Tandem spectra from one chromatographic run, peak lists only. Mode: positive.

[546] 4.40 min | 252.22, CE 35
LARGE at m/z 207.10.
SMALL at m/z 208.10.

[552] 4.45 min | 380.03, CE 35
LARGE at m/z 311.93.
MEDIUM at m/z 309.90 310.95 312.95.

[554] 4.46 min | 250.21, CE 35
LARGE at m/z 173.04.
MEDIUM at m/z 115.01 117.14 174.05.
SMALL at m/z 101.00 174.99 230.97.

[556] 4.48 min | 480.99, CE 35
LARGE at m/z 440.02.
MEDIUM at m/z 438.01 439.19 441.10 457.48.

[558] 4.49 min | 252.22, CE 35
LARGE at m/z 207.08.
MEDIUM at m/z 208.17.

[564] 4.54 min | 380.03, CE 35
LARGE at m/z 311.97.
MEDIUM at m/z 310.02 310.99 313.07.

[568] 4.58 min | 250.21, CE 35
LARGE at m/z 173.04.
MEDIUM at m/z 114.96 117.11.
SMALL at m/z 100.99 174.07 175.09 230.98.

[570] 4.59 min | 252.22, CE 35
LARGE at m/z 207.09.
SMALL at m/z 208.03.

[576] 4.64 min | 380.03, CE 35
LARGE at m/z 311.98.
MEDIUM at m/z 309.93 310.97 312.99.

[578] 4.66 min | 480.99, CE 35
LARGE at m/z 440.00.
MEDIUM at m/z 437.98 439.19 441.06 457.63.
SMALL at m/z 455.54 456.75.

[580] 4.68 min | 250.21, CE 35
LARGE at m/z 173.04.
MEDIUM at m/z 115.01 117.13.
SMALL at m/z 101.04 173.98 174.97 230.97.

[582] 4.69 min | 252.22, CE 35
LARGE at m/z 207.09.
MEDIUM at m/z 208.17.
SMALL at m/z 175.11.

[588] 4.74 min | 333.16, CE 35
LARGE at m/z 287.17.
MEDIUM at m/z 288.17.
SMALL at m/z 304.75 312.69.

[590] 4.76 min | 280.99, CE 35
LARGE at m/z 239.86.
SMALL at m/z 257.58.

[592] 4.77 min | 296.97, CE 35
LARGE at m/z 255.70.
MEDIUM at m/z 250.11.
SMALL at m/z 249.27 251.10 255.08.

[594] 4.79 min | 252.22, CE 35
LARGE at m/z 207.08.
SMALL at m/z 208.11.

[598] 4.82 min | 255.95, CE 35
LARGE at m/z 214.94.

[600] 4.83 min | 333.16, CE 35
LARGE at m/z 287.18.
MEDIUM at m/z 288.17 304.61 312.71.
SMALL at m/z 321.35.

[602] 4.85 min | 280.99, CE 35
LARGE at m/z 239.77.
SMALL at m/z 257.60.

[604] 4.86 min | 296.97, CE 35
LARGE at m/z 255.69.
MEDIUM at m/z 255.09.
SMALL at m/z 250.08.

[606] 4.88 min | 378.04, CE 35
LARGE at m/z 309.96.
MEDIUM at m/z 309.26 310.98.
SMALL at m/z 308.08 356.97.

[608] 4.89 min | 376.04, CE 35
LARGE at m/z 307.97.
MEDIUM at m/z 309.03.

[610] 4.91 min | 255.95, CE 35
LARGE at m/z 214.89.

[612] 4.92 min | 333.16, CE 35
LARGE at m/z 287.12.
MEDIUM at m/z 288.19 312.73.
SMALL at m/z 229.16 304.77 321.43.

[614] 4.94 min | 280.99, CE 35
LARGE at m/z 239.81.
SMALL at m/z 257.52.

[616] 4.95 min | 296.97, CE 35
LARGE at m/z 255.68.
SMALL at m/z 250.14.

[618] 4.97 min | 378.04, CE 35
LARGE at m/z 310.01.
MEDIUM at m/z 309.20 311.08.
SMALL at m/z 307.98 357.46.

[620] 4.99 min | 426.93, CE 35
LARGE at m/z 312.94.
MEDIUM at m/z 199.05 313.93 330.47.
SMALL at m/z 381.04 385.00.

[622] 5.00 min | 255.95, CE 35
LARGE at m/z 214.98.
SMALL at m/z 215.99.

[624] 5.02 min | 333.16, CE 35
LARGE at m/z 287.15.
MEDIUM at m/z 288.15 304.70 312.67.
SMALL at m/z 321.52.

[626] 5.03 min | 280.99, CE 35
LARGE at m/z 239.76.
SMALL at m/z 257.53.

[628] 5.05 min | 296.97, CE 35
LARGE at m/z 255.60.
SMALL at m/z 250.02.

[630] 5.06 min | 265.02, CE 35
LARGE at m/z 223.92.
MEDIUM at m/z 224.95 241.83.
SMALL at m/z 242.96.

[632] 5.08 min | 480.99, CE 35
LARGE at m/z 440.02.
MEDIUM at m/z 350.84 437.96 439.20 441.10 457.43.
SMALL at m/z 455.83.

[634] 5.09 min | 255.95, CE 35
LARGE at m/z 214.92 234.59.
SMALL at m/z 243.41.

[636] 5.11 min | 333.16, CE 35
LARGE at m/z 287.14.
MEDIUM at m/z 288.10 291.82 304.67.
SMALL at m/z 312.56.

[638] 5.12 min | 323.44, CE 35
LARGE at m/z 268.16 282.10 301.45 302.51 308.24 310.44.
MEDIUM at m/z 281.20 299.74 303.55 308.92 309.76 311.31 312.08 314.09 316.07.
SMALL at m/z 276.98 283.01 315.13 318.80 320.25 321.05.

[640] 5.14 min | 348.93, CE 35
LARGE at m/z 307.68.
MEDIUM at m/z 276.86 306.98 326.81 334.31 335.57.
SMALL at m/z 294.85 325.60 327.88 328.73 340.19 340.91.

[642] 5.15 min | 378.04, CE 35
LARGE at m/z 309.92.
MEDIUM at m/z 308.96 310.92.
SMALL at m/z 307.98 355.93 356.75 364.25 365.26.

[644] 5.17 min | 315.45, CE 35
LARGE at m/z 293.54 294.56 302.03.
MEDIUM at m/z 269.20 271.07 272.92 295.67 300.26 301.03 302.96 306.32 306.98 307.90.
SMALL at m/z 268.16 274.04 288.86 290.85 296.46 303.89 304.61 305.42 308.62 311.05 311.97 313.81.

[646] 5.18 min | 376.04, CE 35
LARGE at m/z 307.97.
MEDIUM at m/z 308.97 354.73 355.41.
SMALL at m/z 354.07 363.55.

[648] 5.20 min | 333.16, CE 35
LARGE at m/z 287.16.
MEDIUM at m/z 288.16 291.73.
SMALL at m/z 304.78 311.53 312.51 318.83.

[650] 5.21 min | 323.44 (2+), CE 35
LARGE at m/z 301.43 302.54 310.30.
MEDIUM at m/z 268.18 282.10 303.98 308.46 309.53 311.55 315.94.
SMALL at m/z 277.04 281.19 303.26 312.77 314.82 319.06 321.41 329.65 330.75.

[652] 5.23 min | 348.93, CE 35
LARGE at m/z 307.63.
MEDIUM at m/z 276.89 326.67 327.47 335.68.
SMALL at m/z 294.85 325.48 328.57 333.95 334.67.

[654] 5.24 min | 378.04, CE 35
LARGE at m/z 310.00.
MEDIUM at m/z 309.23 311.06.
SMALL at m/z 307.93 356.81.

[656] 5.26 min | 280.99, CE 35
LARGE at m/z 239.78.
SMALL at m/z 257.65 258.79.

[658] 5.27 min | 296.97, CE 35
LARGE at m/z 255.74.
MEDIUM at m/z 255.08.
SMALL at m/z 250.07 273.49 275.02.

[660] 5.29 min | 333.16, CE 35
LARGE at m/z 287.13.
MEDIUM at m/z 288.11 304.67 312.70.
SMALL at m/z 321.44.

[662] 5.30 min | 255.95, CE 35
LARGE at m/z 214.95.
MEDIUM at m/z 234.61.

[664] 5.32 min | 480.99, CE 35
LARGE at m/z 440.00.
MEDIUM at m/z 350.90 438.02 439.20 441.03 457.52.
SMALL at m/z 456.56.

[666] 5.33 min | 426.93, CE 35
LARGE at m/z 312.93 404.28 404.94.
MEDIUM at m/z 198.96 313.82 330.59 385.05 399.62 402.49 403.11 405.87 406.91 411.90 413.05 414.00.
SMALL at m/z 215.02 295.12 381.15 382.18 395.64 397.96 410.97 415.03 415.91 417.06 418.69 421.35 422.21.

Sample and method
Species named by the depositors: Lotus japonicus
Acquired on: LTQ-FT (Thermo Fisher Scientific)
Sample: ecotype: B-129; tissue: leaf; organism: Lotus japonicus
Project: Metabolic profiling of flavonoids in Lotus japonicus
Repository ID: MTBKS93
